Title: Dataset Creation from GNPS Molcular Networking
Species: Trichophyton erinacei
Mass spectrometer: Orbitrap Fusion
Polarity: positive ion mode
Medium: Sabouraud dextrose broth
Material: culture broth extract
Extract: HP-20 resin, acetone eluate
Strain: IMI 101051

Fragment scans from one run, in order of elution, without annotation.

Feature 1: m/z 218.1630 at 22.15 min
144.0391:0.155;162.1091:0.185;164.0800:0.096;172.0441:1.000;173.0171:0.175;177.0281:0.102;189.1941:0.117;190.1381:0.580;191.1211:0.162;200.0891:0.217

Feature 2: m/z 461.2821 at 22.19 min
357.1380:0.046;359.4341:0.091;361.1340:0.044;375.1370:0.149;417.2750:0.633;418.3120:0.045;431.2211:0.065;433.2711:1.000;434.1761:0.204;442.3541:0.120

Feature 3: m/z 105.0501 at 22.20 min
76.9981:0.523;79.0371:1.000;94.9140:0.030

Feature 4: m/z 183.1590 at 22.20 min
70.0591:0.067;127.0961:0.100;138.1471:0.832;139.1471:0.046;155.1041:1.000;156.0971:0.074

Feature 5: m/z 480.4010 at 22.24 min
144.1131:1.000;145.0301:0.058;162.1221:0.128;200.1431:0.362;201.1220:0.032;218.1591:0.059;393.3051:0.700;394.2921:0.170;436.3351:0.826;437.3391:0.298

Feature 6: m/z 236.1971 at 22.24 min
74.9790:0.223;84.9800:0.174;87.0861:0.499;103.0430:0.101;105.0171:0.082;131.0171:1.000;144.0681:0.506;158.9610:0.168;162.1591:0.170;218.1681:0.208

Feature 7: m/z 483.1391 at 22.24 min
144.0981:0.323;145.1061:0.236;200.0431:0.084;201.0370:0.085;202.1301:0.094;239.0220:0.104;394.1740:0.089;395.3470:0.350;437.3071:0.179;438.3820:1.000

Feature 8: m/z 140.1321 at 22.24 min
56.0421:0.044;84.0991:0.944;95.0831:0.053;96.0580:0.115;110.0511:0.117;111.0150:0.064;112.0951:0.192;122.1111:1.000;123.0490:0.092

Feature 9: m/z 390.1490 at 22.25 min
277.0110:0.035;305.0611:1.000;306.0981:0.264;322.1060:0.360;323.0500:0.170;323.9750:0.031;372.1631:0.076

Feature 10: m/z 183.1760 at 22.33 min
70.0181:0.094;127.0751:0.137;138.1111:0.934;139.0820:0.068;155.1631:1.000;156.1011:0.103

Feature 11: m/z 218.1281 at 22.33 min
138.1341:0.112;144.0810:0.169;161.1360:0.107;162.0671:0.141;172.0841:1.000;173.0761:0.192;175.1840:0.102;190.1210:0.590;191.1331:0.138;200.1261:0.347

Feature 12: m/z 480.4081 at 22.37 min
144.1251:1.000;145.0841:0.112;162.0631:0.151;200.1550:0.373;218.1811:0.064;283.0870:0.040;393.3061:0.813;394.3181:0.152;436.3801:0.972;437.3630:0.267

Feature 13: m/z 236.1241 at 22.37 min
74.9941:0.487;84.9590:0.196;87.1131:0.337;87.9860:0.047;101.0740:0.059;130.1100:0.091;131.0830:1.000;144.0451:0.361;158.9240:0.154;163.1490:0.054

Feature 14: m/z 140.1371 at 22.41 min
81.0571:0.058;95.0840:0.071;96.0940:0.089;97.0961:0.079;110.0770:0.088;111.0051:0.048;112.0291:0.172;112.9650:0.044;122.0981:1.000;123.1400:0.120

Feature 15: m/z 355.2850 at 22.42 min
127.1091:0.798;137.1151:0.127;155.1251:1.000;156.0851:0.069

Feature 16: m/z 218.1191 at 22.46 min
144.0941:0.127;147.1141:0.108;161.1161:0.093;162.1291:0.126;172.0951:1.000;173.0500:0.096;177.0531:0.099;190.1081:0.660;191.0901:0.113;200.1200:0.154

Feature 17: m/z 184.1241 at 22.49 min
59.9951:0.121;71.0400:0.043;86.0601:1.000;87.0691:0.052;124.9931:0.308;166.0761:0.043

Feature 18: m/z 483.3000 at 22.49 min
146.9761:0.412;337.2610:0.572;338.2650:0.093;359.2281:1.000;360.2180:0.129

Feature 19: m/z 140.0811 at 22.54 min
82.9970:0.044;84.0471:0.907;95.1261:0.092;96.0891:0.173;97.0211:0.072;110.0291:0.104;111.1161:0.125;112.1311:0.154;121.0650:0.041;122.0901:1.000

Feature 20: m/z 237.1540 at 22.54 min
103.0351:0.077;105.0371:0.136;131.0711:1.000;132.0791:0.084;141.0971:0.054;159.0671:0.545;160.0811:0.055;209.0791:0.151;219.1201:0.239;220.1370:0.041

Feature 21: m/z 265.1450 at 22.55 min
131.1271:0.154;133.0620:0.048;141.1010:0.067;159.1101:1.000;160.0900:0.097;237.0931:0.113;247.1451:0.076

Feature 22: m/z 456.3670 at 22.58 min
144.0671:1.000;145.0341:0.055;162.0711:0.106;200.1271:0.271;218.1391:0.064;369.2910:0.468;370.2591:0.144;412.3881:0.504;413.4480:0.193

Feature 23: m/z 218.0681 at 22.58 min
144.1150:0.129;161.0670:0.096;162.1011:0.157;172.0291:1.000;173.1091:0.179;176.1231:0.074;189.1260:0.105;190.0691:0.570;190.9221:0.115;200.0521:0.217

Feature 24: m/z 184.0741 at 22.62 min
59.9681:0.127;86.0901:1.000;87.0451:0.033;125.0561:0.210

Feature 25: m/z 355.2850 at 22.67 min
109.1110:0.093;127.1171:0.962;137.1441:0.121;155.1671:1.000;156.0380:0.093

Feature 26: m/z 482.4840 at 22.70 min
144.1131:0.958;145.1141:0.065;162.1571:0.132;200.1631:0.356;218.1861:0.062;327.2341:0.033;395.3470:0.788;396.3290:0.182;438.4011:1.000;439.3890:0.282

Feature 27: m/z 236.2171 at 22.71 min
75.0120:0.378;85.0381:0.207;87.0041:0.526;103.0901:0.158;105.0951:0.137;131.1471:1.000;144.1351:0.513;159.0911:0.268;162.0450:0.145;218.2251:0.258

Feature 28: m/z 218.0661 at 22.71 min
136.0371:0.104;144.1211:0.125;147.1291:0.102;162.1331:0.134;172.1311:1.000;173.0910:0.152;189.1101:0.137;190.1191:0.693;191.1501:0.113;200.0620:0.233

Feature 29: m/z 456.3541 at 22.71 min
144.1191:1.000;145.0721:0.062;162.1030:0.091;200.0911:0.294;369.2661:0.586;370.2751:0.137;412.4061:0.618;413.3621:0.178;438.3381:0.059;439.2420:0.037

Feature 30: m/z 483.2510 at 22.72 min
146.9950:0.578;337.2860:1.000;338.2850:0.250;359.2401:0.881;360.2271:0.200;439.1811:0.376;440.1631:0.127
